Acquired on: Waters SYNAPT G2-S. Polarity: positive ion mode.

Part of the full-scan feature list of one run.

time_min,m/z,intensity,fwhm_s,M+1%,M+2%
1.93,280.096,5.7e2,27,-,-
1.93,124.955,2.5e2,8,-,-
1.93,134.942,2.0e2,10,-,-
1.93,178.908,1.3e2,20,-,-
1.93,174.898,6.8e1,8,-,-
1.95,114.964,3.1e2,8,-,-
1.95,140.966,2.2e2,28,-,-
1.95,301.074,2.1e2,11,-,-
1.95,90.977,1.7e2,8,-,-
1.95,152.055,1.6e2,11,-,-
1.96,116.975,2.6e2,34,-,-
1.96,201.884,2.0e2,8,-,-
1.96,56.942,1.2e2,20,-,-
1.96,132.995,1.1e2,11,-,-
1.98,230.890,5.6e2,15,-,-
1.98,70.941,2.2e2,5,-,-
1.98,96.972,1.5e2,21,-,-
1.98,291.860,1.2e2,12,-,-
1.98,131.081,1.1e2,12,-,-
1.99,318.791,1.8e2,5,-,-
1.99,111.984,1.2e2,21,-,-
1.99,160.964,1.0e2,11,-,-
2.01,98.972,3.6e2,8,-,-
2.01,102.012,3.1e2,9,-,-
2.01,112.970,1.5e2,10,-,-
2.01,152.980,1.0e2,7,-,-
2.03,99.969,3.1e2,18,-,-
2.03,175.918,2.7e2,6,-,-
2.03,114.972,2.0e2,16,-,-
2.03,179.917,2.0e2,10,-,-
2.03,152.059,1.5e2,9,-,-
2.03,296.905,1.4e2,7,-,-
2.03,145.954,1.4e2,14,-,-
2.03,233.911,1.3e2,7,-,-
2.03,243.883,8.6e1,12,-,-
2.04,218.868,2.3e2,15,-,-
2.04,152.904,1.6e2,12,-,-
2.04,201.866,1.5e2,7,-,-
2.04,363.789,1.4e2,6,-,-
2.04,173.870,1.2e2,4,-,-
2.04,194.954,1.1e2,11,-,-
2.06,141.983,3.6e2,9,-,-
2.06,192.947,3.3e2,9,-,-
2.06,156.042,1.6e2,15,-,-
2.06,178.907,1.4e2,6,-,-
2.06,296.842,1.2e2,7,-,-
2.06,161.013,1.1e2,7,-,-
2.06,135.989,6.3e1,14,-,-
2.07,131.950,2.2e2,15,-,-
2.07,197.127,1.9e2,20,-,-
2.07,200.144,1.3e2,10,-,-
2.07,86.018,1.2e2,16,-,-
2.07,229.858,1.0e2,13,-,-
2.08,218.865,2.3e2,25,-,-
2.08,183.113,2.3e2,15,-,-
2.08,247.885,1.9e2,8,-,-
2.08,161.096,1.9e2,5,-,-
2.08,126.986,1.6e2,17,-,-
2.08,170.094,1.4e2,10,-,-
2.08,202.893,1.3e2,11,-,-
2.08,117.935,9.8e1,12,-,-
2.12,142.965,4.7e2,12,-,-
2.12,95.973,3.9e2,21,-,-
2.12,172.976,2.4e2,20,-,-
2.12,262.857,1.7e2,7,-,-
2.12,116.028,1.2e2,7,-,-
2.14,214.917,3.6e2,21,-,-
2.14,94.966,2.7e2,11,-,-
2.14,125.986,1.5e2,12,-,-
2.14,206.916,7.3e1,8,-,-
2.15,139.963,2.1e2,22,-,-
2.15,141.935,2.0e2,38,-,-
2.15,183.921,1.7e2,22,-,-
2.15,110.009,1.3e2,16,-,-
2.15,105.034,1.1e2,14,-,-
2.15,182.028,1.0e2,8,-,-
2.17,136.061,3.6e2,5,-,-
2.17,199.180,2.0e2,10,-,-
2.17,222.958,1.3e2,10,-,-
2.17,133.926,1.3e2,26,-,-
2.18,116.975,2.2e2,7,-,-
2.18,98.984,2.0e2,17,-,-
2.18,309.850,1.8e2,10,-,-
2.18,347.814,1.5e2,9,-,-
2.18,136.074,9.8e1,11,-,-
2.20,179.927,2.1e2,19,-,-
2.20,114.984,1.6e2,19,-,-
2.20,194.119,1.4e2,18,-,-
2.20,348.070,1.4e2,10,-,-
2.20,156.889,1.2e2,13,-,-
2.21,102.013,2.8e2,13,-,-
2.21,122.061,1.3e2,15,-,-
2.21,303.883,9.3e1,13,-,-
2.21,158.974,9.2e1,23,-,-
2.23,118.085,2.4e2,4,-,-
2.23,175.918,1.7e2,9,-,-
2.23,161.011,1.6e2,6,-,-
2.23,172.936,1.2e2,9,-,-
2.24,307.862,1.7e2,21,-,-
2.24,86.953,1.7e2,12,-,-
